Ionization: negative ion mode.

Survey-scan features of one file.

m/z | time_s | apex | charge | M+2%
574.920 | 201 | 3.0e2 | - | -
615.966 | 201 | 2.7e2 | - | -
576.919 | 201 | 1.4e2 | - | -
962.115 | 201 | 1.4e2 | - | -
570.914 | 201 | 1.3e2 | - | -
645.969 | 201 | 1.2e2 | - | -
502.960 | 202 | 2.2e2 | - | -
541.962 | 202 | 1.0e2 | - | -
445.025 | 202 | 6.3e1 | - | -
449.675 | 202 | 5.0e1 | - | -
240.854 | 202 | 3.9e1 | - | -
385.098 | 204 | 5.0e2 | - | -
223.051 | 204 | 4.8e2 | - | -
306.776 | 206 | 6.4e1 | - | -
306.773 | 208 | 6.4e1 | - | -
298.784 | 208 | 3.8e1 | - | -
455.083 | 210 | 1.0e2 | - | -
250.931 | 210 | 4.1e1 | - | -
755.174 | 211 | 4.6e2 | 1 | -
304.773 | 213 | 6.6e1 | - | -
308.768 | 215 | 5.0e1 | - | -
307.774 | 215 | 4.9e1 | - | -
385.100 | 221 | 2.3e2 | - | -
223.051 | 221 | 1.2e2 | - | -
739.178 | 222 | 7.4e3 | 1 | 11
841.104 | 222 | 5.3e2 | - | -
885.068 | 222 | 3.4e2 | - | -
795.102 | 222 | 2.6e2 | - | -
884.070 | 222 | 2.1e2 | - | -
1133.267 | 222 | 1.4e2 | - | -
304.778 | 224 | 6.8e1 | - | -
434.043 | 225 | 1.4e3 | - | -
422.041 | 225 | 1.1e3 | - | -
450.041 | 225 | 3.3e2 | - | -
250.930 | 225 | 3.8e1 | - | -
873.129 | 228 | 1.6e3 | 1 | -
386.104 | 228 | 1.3e3 | - | -
533.016 | 228 | 1.0e3 | 1 | 32
530.990 | 228 | 8.7e2 | - | -
223.050 | 228 | 6.1e2 | - | -
528.985 | 228 | 6.1e2 | - | -
443.032 | 228 | 2.5e2 | - | -
122.963 | 228 | 2.3e2 | - | -
975.040 | 228 | 2.1e2 | - | -
877.126 | 228 | 2.1e2 | - | -
977.045 | 228 | 1.9e2 | - | -
634.936 | 228 | 1.4e2 | - | -
656.861 | 228 | 1.3e2 | - | -
551.157 | 228 | 1.2e2 | - | -
971.010 | 228 | 1.1e2 | - | -
658.869 | 228 | 1.1e2 | - | -
630.912 | 228 | 6.6e1 | - | -
304.926 | 228 | 5.6e1 | - | -
632.920 | 229 | 1.2e2 | - | -
732.833 | 229 | 7.8e1 | - | -
300.779 | 231 | 3.7e1 | - | -
755.182 | 232 | 5.5e1 | - | -
478.044 | 233 | 2.8e3 | - | -
479.047 | 233 | 2.3e3 | - | -
604.922 | 233 | 3.4e2 | - | -
509.038 | 233 | 3.3e2 | - | -
861.142 | 233 | 2.3e2 | - | -
578.970 | 233 | 2.0e2 | - | -
1012.026 | 233 | 1.9e2 | - | -
630.936 | 233 | 1.7e2 | - | -
600.924 | 233 | 1.6e2 | - | -
571.966 | 233 | 1.5e2 | - | -
676.854 | 233 | 5.4e1 | 1 | -
540.990 | 233 | 5.3e1 | - | -
389.111 | 235 | 2.2e2 | - | -
385.098 | 236 | 1.0e3 | 1 | -
205.040 | 237 | 2.8e2 | - | -
240.857 | 237 | 3.8e1 | - | -
681.216 | 238 | 2.5e2 | - | -
519.168 | 238 | 1.8e2 | - | -
308.775 | 238 | 3.7e1 | - | -
431.175 | 239 | 5.8e2 | - | -
385.171 | 239 | 4.7e2 | - | -
527.063 | 239 | 1.1e2 | - | -
607.077 | 240 | 9.0e1 | - | -
307.773 | 244 | 5.7e1 | - | -
755.176 | 245 | 2.1e2 | - | -
307.770 | 245 | 4.3e1 | - | -
305.773 | 246 | 5.1e1 | - | -
1341.295 | 247 | 8.3e1 | 1 | -
248.929 | 247 | 3.7e1 | - | -
460.114 | 248 | 1.9e2 | - | -
130.081 | 248 | 1.0e2 | - | -
659.098 | 249 | 3.7e2 | - | -
209.036 | 249 | 1.4e2 | - | -
513.188 | 250 | 2.9e2 | 1 | -
769.176 | 250 | 7.2e1 | - | -
306.772 | 250 | 6.3e1 | - | -
300.779 | 251 | 4.2e1 | - | -
518.146 | 253 | 8.6e1 | - | -
389.111 | 253 | 6.2e1 | - | -
593.126 | 254 | 3.5e3 | 1 | -
402.073 | 254 | 6.1e2 | - | -
739.017 | 254 | 2.0e2 | - | -
737.020 | 254 | 1.6e2 | - | -
303.775 | 258 | 4.7e1 | - | -
739.180 | 260 | 2.3e2 | 1 | -
385.171 | 261 | 1.5e2 | - | -
487.097 | 261 | 6.8e1 | - | -
306.775 | 261 | 6.2e1 | - | -
593.135 | 261 | 4.8e1 | - | -
308.769 | 261 | 4.7e1 | - | -
402.074 | 262 | 2.9e2 | - | -
991.214 | 263 | 8.0e1 | - | -
240.855 | 264 | 4.2e1 | - | -
304.775 | 266 | 7.4e1 | - | -
308.774 | 266 | 4.9e1 | - | -
446.025 | 268 | 2.2e3 | - | -
478.049 | 268 | 1.6e3 | - | -
447.034 | 268 | 1.2e3 | - | -
479.047 | 268 | 1.2e3 | - | -
532.967 | 268 | 4.1e2 | - | -
534.963 | 268 | 2.2e2 | - | -
604.921 | 268 | 2.1e2 | - | -
680.886 | 269 | 1.7e2 | - | -
739.183 | 270 | 2.3e2 | - | -
431.174 | 271 | 7.5e2 | - | -
487.094 | 271 | 2.7e2 | - | -
529.058 | 271 | 1.5e2 | - | -
753.200 | 271 | 5.9e1 | - | -
822.942 | 273 | 5.6e1 | - | -
679.058 | 274 | 8.9e2 | - | -
725.041 | 274 | 5.2e2 | 1 | -
720.024 | 274 | 4.1e2 | - | -
717.024 | 274 | 3.7e2 | - | -
719.026 | 274 | 2.7e2 | - | -
724.028 | 274 | 1.9e2 | - | -
672.050 | 274 | 1.4e2 | - | -
676.052 | 274 | 1.4e2 | - | -
782.979 | 274 | 1.4e2 | - | -
577.135 | 276 | 1.4e4 | 1 | -
991.203 | 278 | 1.3e2 | 1 | -
947.213 | 278 | 5.6e1 | 1 | -
146.892 | 278 | 4.3e1 | - | -
303.777 | 279 | 4.2e1 | - | -
973.194 | 280 | 1.1e2 | 1 | -
419.118 | 280 | 7.2e1 | - | -
144.891 | 280 | 3.7e1 | - | -
717.249 | 284 | 5.9e1 | - | -
305.773 | 284 | 5.5e1 | - | -
389.112 | 286 | 1.7e2 | - | -
595.178 | 286 | 7.9e1 | - | -
561.034 | 286 | 6.1e1 | - | -
474.131 | 290 | 1.6e2 | - | -
735.046 | 291 | 3.8e3 | 1 | 48
807.005 | 291 | 1.3e3 | 1 | 40
805.005 | 291 | 1.0e3 | 1 | -
679.125 | 291 | 8.9e2 | - | -
732.038 | 291 | 8.6e2 | - | -
804.003 | 291 | 8.5e2 | - | -
224.058 | 291 | 8.2e2 | - | -
728.043 | 291 | 7.9e2 | - | -
733.043 | 291 | 7.9e2 | 1 | -
801.006 | 291 | 5.9e2 | - | -
340.064 | 291 | 5.6e2 | - | -
1131.034 | 291 | 5.2e2 | 1 | 84
803.004 | 291 | 5.0e2 | - | -
1076.116 | 291 | 4.4e2 | 1 | 62
677.110 | 291 | 3.2e2 | - | -
484.947 | 291 | 2.9e2 | - | -
703.084 | 291 | 2.2e2 | - | -
701.110 | 291 | 2.2e2 | - | -
1199.999 | 291 | 2.2e2 | 1 | 93
1471.101 | 291 | 2.2e2 | - | -
730.044 | 291 | 2.1e2 | 1 | -
1204.995 | 291 | 1.9e2 | - | -
482.944 | 291 | 1.8e2 | - | -
836.972 | 291 | 1.7e2 | - | -
481.948 | 291 | 1.7e2 | - | -
114.998 | 291 | 1.7e2 | - | -
478.947 | 291 | 1.5e2 | - | -
1129.034 | 291 | 1.3e2 | - | -
486.949 | 291 | 1.3e2 | 1 | -
874.927 | 291 | 1.2e2 | - | -
512.943 | 291 | 1.1e2 | - | -
1136.029 | 291 | 1.0e2 | 1 | -
717.076 | 291 | 9.4e1 | - | -
1197.996 | 291 | 7.0e1 | - | -
514.943 | 291 | 5.6e1 | - | -
242.856 | 291 | 5.4e1 | - | -
620.049 | 291 | 5.2e1 | - | -
246.852 | 291 | 5.2e1 | - | -
565.912 | 291 | 5.2e1 | - | -
190.881 | 291 | 4.6e1 | - | -
1126.043 | 291 | 4.5e1 | - | -
193.043 | 291 | 4.4e1 | - | -
262.889 | 291 | 4.3e1 | - | -
164.039 | 292 | 3.3e2 | 1 | -
225.057 | 292 | 2.4e2 | - | -
438.983 | 292 | 1.6e2 | - | -
208.029 | 292 | 1.5e2 | - | -
483.955 | 292 | 1.4e2 | - | -
876.934 | 292 | 1.4e2 | - | -
480.948 | 292 | 1.4e2 | - | -
649.151 | 292 | 1.4e2 | - | -
879.934 | 292 | 1.3e2 | - | -
179.064 | 292 | 1.3e2 | - | -
149.017 | 292 | 8.4e1 | - | -
222.045 | 292 | 7.2e1 | - | -
871.936 | 292 | 7.1e1 | - | -
810.997 | 292 | 6.8e1 | - | -
244.851 | 292 | 6.1e1 | - | -
216.897 | 292 | 5.3e1 | - | -
259.887 | 292 | 4.1e1 | - | -
867.931 | 292 | 3.6e1 | - | -
339.057 | 293 | 8.4e2 | - | -
440.986 | 293 | 1.8e2 | - | -
159.887 | 293 | 1.1e2 | - | -
586.876 | 293 | 7.6e1 | - | -
398.988 | 293 | 5.7e1 | - | -
351.144 | 294 | 1.7e2 | - | -
353.002 | 294 | 4.1e1 | - | -
396.987 | 295 | 8.5e1 | - | -
133.006 | 296 | 4.6e2 | - | -
862.920 | 296 | 1.7e2 | - | -
394.981 | 296 | 9.1e1 | - | -
537.865 | 296 | 6.0e1 | - | -
246.846 | 296 | 4.3e1 | - | -
244.854 | 296 | 3.8e1 | - | -
542.893 | 297 | 1.1e2 | - | -
533.151 | 297 | 4.6e1 | - | -
306.772 | 301 | 5.8e1 | - | -
305.771 | 305 | 4.8e1 | - | -
416.088 | 306 | 4.1e2 | - | -
144.890 | 311 | 4.2e1 | - | -
307.776 | 312 | 5.2e1 | - | -
577.135 | 313 | 1.4e2 | 1 | -
763.282 | 313 | 6.4e1 | - | -
501.141 | 314 | 3.3e2 | - | -
500.135 | 314 | 8.6e1 | - | -
627.015 | 314 | 3.5e1 | - | -
462.073 | 315 | 1.8e3 | 1 | -
478.069 | 315 | 5.4e2 | - | -
300.779 | 316 | 3.8e1 | - | -
419.118 | 317 | 1.3e2 | - | -
240.856 | 317 | 4.5e1 | - | -
304.777 | 318 | 6.9e1 | - | -
821.289 | 319 | 5.5e1 | - | -
307.772 | 319 | 4.9e1 | - | -
146.891 | 319 | 4.2e1 | - | -
310.773 | 319 | 3.5e1 | - | -
441.053 | 321 | 5.0e1 | - | -
500.138 | 322 | 2.3e2 | 1 | -
591.148 | 324 | 1.5e3 | 1 | -
693.070 | 324 | 2.8e2 | - | -
840.993 | 324 | 1.0e2 | - | -
713.222 | 324 | 8.2e1 | - | -
736.041 | 324 | 6.7e1 | - | -
838.969 | 324 | 6.5e1 | - | -
842.994 | 324 | 5.2e1 | - | -
681.343 | 325 | 6.2e1 | - | -
308.772 | 327 | 5.8e1 | - | -
303.774 | 327 | 5.2e1 | - | -
301.773 | 329 | 3.5e1 | - | -
160.885 | 330 | 1.3e2 | - | -
306.774 | 330 | 7.0e1 | - | -
156.888 | 331 | 1.0e2 | - | -
304.773 | 331 | 7.2e1 | - | -
305.773 | 332 | 5.8e1 | - | -
146.894 | 333 | 4.8e1 | - | -
306.769 | 335 | 5.6e1 | - | -
302.775 | 337 | 6.7e1 | - | -
300.779 | 340 | 3.6e1 | - | -
543.155 | 341 | 1.3e2 | - | -
601.244 | 343 | 3.8e2 | 1 | -
775.288 | 343 | 1.9e2 | 1 | -
591.147 | 344 | 3.0e3 | 1 | 9
693.072 | 344 | 5.6e2 | 1 | 44
737.037 | 344 | 2.2e2 | 1 | -
736.049 | 344 | 2.1e2 | - | -
734.041 | 344 | 1.4e2 | - | -
733.048 | 344 | 1.2e2 | - | -
223.050 | 344 | 1.1e2 | - | -
836.959 | 344 | 7.3e1 | - | -
835.956 | 344 | 5.9e1 | - | -
838.958 | 345 | 8.2e1 | - | -
844.981 | 345 | 4.7e1 | 1 | -
146.894 | 347 | 4.7e1 | - | -
240.856 | 347 | 4.4e1 | - | -
471.101 | 349 | 5.5e1 | - | -
303.775 | 352 | 4.4e1 | - | -
306.770 | 354 | 5.8e1 | - | -
787.217 | 354 | 3.7e1 | - | -
430.107 | 355 | 1.3e2 | - | -
164.887 | 355 | 1.1e2 | - | -
521.316 | 355 | 4.8e1 | - | -
835.318 | 355 | 4.0e1 | - | -
519.296 | 356 | 6.5e1 | - | -
240.855 | 356 | 3.9e1 | - | -
476.087 | 359 | 2.1e3 | 1 | 25
521.308 | 359 | 5.0e1 | - | -
492.086 | 360 | 7.1e2 | 1 | 20
681.923 | 360 | 5.1e1 | - | -
300.778 | 361 | 3.8e1 | - | -
305.774 | 362 | 5.5e1 | - | -
521.312 | 369 | 3.7e1 | - | -
789.231 | 370 | 2.3e2 | 1 | -
552.157 | 370 | 6.4e1 | - | -
591.149 | 371 | 5.6e2 | 1 | -
695.067 | 371 | 5.3e1 | - | -
543.302 | 372 | 4.1e1 | - | -
143.892 | 373 | 3.7e1 | - | -
519.299 | 375 | 1.1e2 | - | -
310.771 | 375 | 4.2e1 | - | -
146.892 | 377 | 4.8e1 | - | -
307.772 | 378 | 4.3e1 | - | -
144.890 | 378 | 3.9e1 | - | -
244.845 | 379 | 3.9e1 | - | -
179.099 | 381 | 9.0e1 | - | -
643.089 | 381 | 4.8e1 | - | -
551.155 | 384 | 1.1e2 | 1 | -
845.159 | 384 | 8.2e1 | - | -
389.106 | 384 | 4.7e1 | - | -
303.773 | 384 | 4.3e1 | - | -
491.128 | 384 | 3.7e1 | - | -
935.122 | 384 | 3.5e1 | - | -
789.237 | 385 | 6.2e1 | - | -
161.886 | 388 | 9.6e1 | - | -
304.776 | 388 | 6.7e1 | - | -
240.859 | 388 | 4.5e1 | - | -
308.772 | 390 | 5.3e1 | - | -
306.769 | 390 | 5.3e1 | - | -
158.886 | 391 | 9.2e1 | - | -
789.228 | 391 | 7.4e1 | - | -
305.774 | 393 | 5.2e1 | - | -
362.714 | 394 | 3.9e1 | - | -
300.781 | 394 | 3.9e1 | - | -
162.885 | 396 | 1.9e2 | - | -
304.770 | 399 | 6.8e1 | - | -
444.119 | 402 | 2.0e2 | 1 | -
306.769 | 411 | 5.1e1 | - | -
305.769 | 423 | 4.6e1 | - | -
305.773 | 425 | 5.2e1 | - | -
308.772 | 427 | 5.7e1 | - | -
301.777 | 427 | 3.6e1 | - | -
307.775 | 430 | 4.6e1 | - | -
302.774 | 436 | 5.7e1 | - | -
144.891 | 439 | 4.1e1 | - | -
242.166 | 443 | 7.2e1 | - | -
458.137 | 448 | 4.9e1 | - | -
160.885 | 450 | 1.4e2 | - | -
270.855 | 450 | 3.6e1 | - | -
303.772 | 452 | 3.6e1 | - | -
306.771 | 457 | 5.6e1 | - | -
307.773 | 465 | 5.1e1 | - | -
306.776 | 465 | 4.5e1 | - | -
310.769 | 466 | 3.6e1 | - | -
308.774 | 469 | 4.9e1 | - | -
240.855 | 469 | 3.8e1 | - | -
302.776 | 472 | 5.6e1 | - | -
304.778 | 478 | 5.9e1 | - | -
305.776 | 480 | 4.2e1 | - | -
303.770 | 483 | 3.7e1 | - | -
300.775 | 484 | 4.1e1 | - | -
146.892 | 485 | 5.6e1 | - | -
302.772 | 486 | 5.2e1 | - | -
240.860 | 490 | 3.6e1 | - | -
202.884 | 492 | 4.1e1 | - | -
308.772 | 493 | 4.6e1 | - | -
305.777 | 497 | 4.3e1 | - | -
270.855 | 502 | 3.6e1 | - | -
161.886 | 505 | 9.3e1 | - | -
306.771 | 506 | 5.7e1 | - | -
304.772 | 507 | 5.3e1 | - | -
144.890 | 511 | 3.9e1 | - | -
552.213 | 514 | 4.7e1 | - | -
552.221 | 515 | 4.3e1 | - | -
307.774 | 518 | 3.9e1 | - | -
158.886 | 520 | 8.6e1 | - | -
302.771 | 523 | 4.6e1 | - | -
429.783 | 529 | 3.6e1 | - | -
159.887 | 531 | 1.1e2 | - | -
305.772 | 534 | 4.2e1 | - | -
304.776 | 535 | 5.8e1 | - | -
200.884 | 538 | 4.6e1 | - | -
200.887 | 542 | 4.3e1 | - | -
531.052 | 543 | 3.9e1 | - | -
306.771 | 544 | 4.6e1 | - | -
634.995 | 545 | 6.1e1 | 1 | 76
530.059 | 545 | 3.8e1 | - | -
202.883 | 545 | 3.8e1 | - | -
308.772 | 548 | 3.6e1 | - | -
302.777 | 554 | 4.4e1 | - | -
304.773 | 561 | 5.2e1 | - | -
240.853 | 564 | 3.6e1 | - | -
146.890 | 567 | 4.5e1 | - | -
306.769 | 575 | 4.1e1 | - | -
306.775 | 587 | 4.0e1 | - | -
146.893 | 594 | 4.7e1 | - | -
304.775 | 614 | 4.0e1 | - | -
474.242 | 621 | 3.8e1 | - | -
200.885 | 625 | 6.8e1 | - | -
202.886 | 629 | 3.9e1 | - | -
304.775 | 633 | 3.6e1 | - | -
144.891 | 634 | 3.8e1 | - | -
